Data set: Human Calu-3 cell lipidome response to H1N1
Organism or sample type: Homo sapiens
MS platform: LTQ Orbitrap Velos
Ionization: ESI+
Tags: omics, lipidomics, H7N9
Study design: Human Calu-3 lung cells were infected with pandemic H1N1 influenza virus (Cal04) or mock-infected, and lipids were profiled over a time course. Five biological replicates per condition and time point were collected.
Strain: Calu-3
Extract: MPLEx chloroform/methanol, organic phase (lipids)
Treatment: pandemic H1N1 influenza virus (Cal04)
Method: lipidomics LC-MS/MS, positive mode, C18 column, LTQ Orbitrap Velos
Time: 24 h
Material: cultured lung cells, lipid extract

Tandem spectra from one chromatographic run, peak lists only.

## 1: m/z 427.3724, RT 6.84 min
mz:111.0150 ab:4
mz:129.0778 ab:14
mz:141.1802 ab:1
mz:269.1581 ab:100
mz:287.1702 ab:31
mz:315.3035 ab:1
mz:358.1337 ab:2
mz:367.0737 ab:2
mz:409.3670 ab:6
mz:410.2825 ab:6

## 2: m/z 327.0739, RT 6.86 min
mz:123.0726 ab:3
mz:174.9678 ab:8
mz:207.0715 ab:4
mz:220.8577 ab:4
mz:241.9536 ab:3
mz:250.9646 ab:100
mz:253.1297 ab:10
mz:266.9334 ab:8
mz:295.0974 ab:3
mz:309.0526 ab:28

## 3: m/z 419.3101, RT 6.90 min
mz:127.1154 ab:51
mz:148.9855 ab:14
mz:275.0480 ab:100
mz:293.1729 ab:31
mz:334.0606 ab:5
mz:359.0550 ab:7
mz:374.2478 ab:7
mz:384.2936 ab:8
mz:401.1360 ab:17
mz:402.2540 ab:18

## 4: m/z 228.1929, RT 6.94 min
mz:109.1384 ab:3
mz:133.1461 ab:2
mz:151.1485 ab:3
mz:155.1113 ab:2
mz:175.1291 ab:32
mz:193.1265 ab:81
mz:193.9837 ab:2
mz:210.1605 ab:12
mz:211.1562 ab:100
mz:211.9078 ab:2

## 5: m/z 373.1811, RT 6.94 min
mz:95.0845 ab:1
mz:101.0585 ab:7
mz:111.0427 ab:31
mz:123.0787 ab:2
mz:129.0530 ab:8
mz:169.0836 ab:18
mz:187.0939 ab:100
mz:227.1245 ab:10
mz:245.1351 ab:4
mz:373.1811 ab:22

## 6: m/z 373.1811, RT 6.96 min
mz:169.0885 ab:11
mz:187.0237 ab:100
mz:227.0386 ab:33
mz:245.1289 ab:2
mz:261.1755 ab:3
mz:313.1986 ab:3
mz:315.0927 ab:6
mz:355.1927 ab:14
mz:356.2166 ab:2
mz:357.1017 ab:13

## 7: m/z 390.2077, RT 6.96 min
mz:113.0584 ab:24
mz:160.0939 ab:8
mz:187.0947 ab:20
mz:211.0721 ab:100
mz:212.1354 ab:10
mz:242.8779 ab:9
mz:260.8158 ab:9
mz:309.2673 ab:9
mz:347.1288 ab:8
mz:373.1811 ab:61

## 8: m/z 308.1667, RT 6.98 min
mz:168.0736 ab:2
mz:224.9758 ab:6
mz:229.9210 ab:4
mz:238.0765 ab:100
mz:238.1509 ab:4
mz:247.0689 ab:4
mz:266.9854 ab:12
mz:267.9355 ab:5
mz:290.1697 ab:3
mz:290.2059 ab:1

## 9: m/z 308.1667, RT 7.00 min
mz:117.0361 ab:3
mz:188.1141 ab:3
mz:233.1361 ab:12
mz:238.1355 ab:100
mz:247.0998 ab:47
mz:248.1918 ab:6
mz:266.9896 ab:16
mz:276.2419 ab:4
mz:290.1913 ab:26
mz:291.2814 ab:9

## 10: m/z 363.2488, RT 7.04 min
mz:99.0876 ab:26
mz:149.0396 ab:16
mz:233.1086 ab:3
mz:247.0071 ab:100
mz:265.1669 ab:19
mz:281.0969 ab:5
mz:303.0681 ab:5
mz:327.2177 ab:4
mz:345.2195 ab:32
mz:346.1529 ab:7

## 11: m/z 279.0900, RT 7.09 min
mz:149.0847 ab:16
mz:167.1243 ab:10
mz:204.9977 ab:100
mz:219.2068 ab:6
mz:221.1400 ab:5
mz:237.1346 ab:8
mz:243.2122 ab:6
mz:251.1329 ab:9
mz:261.2204 ab:44
mz:262.0430 ab:5

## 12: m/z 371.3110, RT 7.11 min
mz:101.0584 ab:15
mz:111.0425 ab:39
mz:116.9665 ab:19
mz:129.0529 ab:33
mz:195.0331 ab:100
mz:268.2597 ab:28
mz:268.9458 ab:8
mz:285.0062 ab:10
mz:355.0654 ab:8
mz:361.9557 ab:7

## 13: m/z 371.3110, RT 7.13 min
mz:128.9410 ab:30
mz:146.9472 ab:30
mz:241.0818 ab:36
mz:259.1283 ab:100
mz:268.2499 ab:19
mz:283.1639 ab:7
mz:328.8578 ab:12
mz:353.1501 ab:18
mz:354.1964 ab:6
mz:355.0270 ab:54

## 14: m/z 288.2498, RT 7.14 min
mz:106.0849 ab:100
mz:109.0998 ab:1
mz:177.0648 ab:5
mz:178.0683 ab:19
mz:227.1972 ab:40
mz:235.0496 ab:2
mz:236.0519 ab:5
mz:265.9378 ab:2
mz:270.2391 ab:5
mz:288.2491 ab:7

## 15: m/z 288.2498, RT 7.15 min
mz:106.0575 ab:100
mz:164.1630 ab:2
mz:178.0733 ab:7
mz:225.7462 ab:3
mz:227.1828 ab:24
mz:228.1318 ab:3
mz:253.0957 ab:4
mz:260.1241 ab:3
mz:270.2348 ab:26
mz:271.1039 ab:8

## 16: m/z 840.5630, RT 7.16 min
mz:120.9645 ab:15
mz:207.9951 ab:100
mz:245.2930 ab:5
mz:396.1146 ab:4
mz:468.6523 ab:4
mz:549.2253 ab:4
mz:560.4036 ab:4
mz:633.5688 ab:18
mz:655.5504 ab:16
mz:753.4645 ab:6

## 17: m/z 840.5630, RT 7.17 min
mz:208.0786 ab:16
mz:586.2823 ab:5
mz:633.5724 ab:13
mz:655.6189 ab:100
mz:673.7516 ab:7
mz:742.7535 ab:11
mz:753.5079 ab:45
mz:797.0317 ab:6
mz:823.7004 ab:5
mz:825.3984 ab:5

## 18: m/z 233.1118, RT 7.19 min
mz:149.1309 ab:1
mz:163.0731 ab:4
mz:173.0932 ab:1
mz:191.1390 ab:1
mz:193.0199 ab:1
mz:205.0981 ab:3
mz:215.0829 ab:1
mz:215.1051 ab:1
mz:215.1401 ab:2
mz:233.1110 ab:100

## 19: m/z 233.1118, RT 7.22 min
mz:125.0374 ab:13
mz:171.1967 ab:15
mz:173.0410 ab:13
mz:175.1051 ab:9
mz:177.1199 ab:21
mz:187.1290 ab:10
mz:191.1273 ab:11
mz:205.1742 ab:21
mz:215.2249 ab:100
mz:216.1129 ab:14

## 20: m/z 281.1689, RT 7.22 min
mz:95.0845 ab:2
mz:104.9912 ab:2
mz:105.0321 ab:25
mz:109.0999 ab:2
mz:169.0442 ab:1
mz:182.1149 ab:5
mz:245.0925 ab:2
mz:263.1050 ab:2
mz:263.1963 ab:2
mz:281.1683 ab:100

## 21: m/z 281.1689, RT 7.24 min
mz:105.0618 ab:5
mz:182.1288 ab:10
mz:218.9924 ab:7
mz:223.0370 ab:14
mz:235.2110 ab:7
mz:239.1174 ab:10
mz:245.1662 ab:9
mz:249.1252 ab:6
mz:253.2003 ab:14
mz:263.1195 ab:100

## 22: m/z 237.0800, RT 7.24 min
mz:116.9665 ab:58
mz:117.0684 ab:4
mz:134.9768 ab:9
mz:152.9871 ab:2
mz:191.0828 ab:6
mz:195.0333 ab:100
mz:219.0773 ab:8
mz:219.1712 ab:2
mz:227.9221 ab:5
mz:237.0779 ab:9

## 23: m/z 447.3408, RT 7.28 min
mz:99.0904 ab:12
mz:141.1158 ab:75
mz:149.0329 ab:25
mz:289.2150 ab:57
mz:307.1717 ab:40
mz:387.0475 ab:22
mz:403.1115 ab:13
mz:429.1263 ab:52
mz:430.3431 ab:54
mz:431.1274 ab:100

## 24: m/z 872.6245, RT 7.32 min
mz:503.3394 ab:5
mz:588.3678 ab:12
mz:590.3960 ab:4
mz:686.9468 ab:10
mz:687.7662 ab:100
mz:729.7782 ab:3
mz:785.5974 ab:23
mz:828.4116 ab:4
mz:854.5107 ab:12
mz:855.6975 ab:10

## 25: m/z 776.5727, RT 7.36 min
mz:409.3481 ab:5
mz:491.4337 ab:9
mz:591.6489 ab:100
mz:635.5648 ab:6
mz:704.6600 ab:7
mz:707.8965 ab:12
mz:716.1227 ab:5
mz:733.5679 ab:5
mz:758.5394 ab:10
mz:759.6681 ab:5

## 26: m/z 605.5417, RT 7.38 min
mz:95.0843 ab:53
mz:97.1000 ab:30
mz:109.0997 ab:39
mz:111.1154 ab:18
mz:121.0996 ab:24
mz:123.1152 ab:21
mz:135.1148 ab:25
mz:149.1304 ab:10
mz:265.2484 ab:22
mz:605.5411 ab:100

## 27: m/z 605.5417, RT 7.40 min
mz:247.2014 ab:52
mz:265.2875 ab:83
mz:267.2277 ab:51
mz:321.3720 ab:36
mz:520.0287 ab:51
mz:542.6169 ab:36
mz:545.2962 ab:57
mz:546.0970 ab:35
mz:587.6107 ab:100
mz:588.3610 ab:68

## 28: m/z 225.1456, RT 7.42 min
mz:105.0633 ab:15
mz:111.1217 ab:5
mz:147.1646 ab:7
mz:153.0992 ab:6
mz:165.0550 ab:10
mz:179.1697 ab:17
mz:189.1354 ab:32
mz:197.1872 ab:12
mz:207.1092 ab:100
mz:209.0237 ab:24

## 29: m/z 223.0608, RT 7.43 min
mz:105.0321 ab:50
mz:145.0627 ab:8
mz:164.9552 ab:9
mz:165.1252 ab:3
mz:196.9629 ab:3
mz:205.0979 ab:4
mz:205.1553 ab:6
mz:207.0292 ab:54
mz:209.0085 ab:35
mz:223.0605 ab:100

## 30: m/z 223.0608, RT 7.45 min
mz:105.1370 ab:7
mz:145.1810 ab:4
mz:165.2086 ab:5
mz:177.0461 ab:31
mz:179.1882 ab:4
mz:187.1386 ab:4
mz:195.2003 ab:5
mz:205.2086 ab:44
mz:207.0276 ab:100
mz:209.1694 ab:8
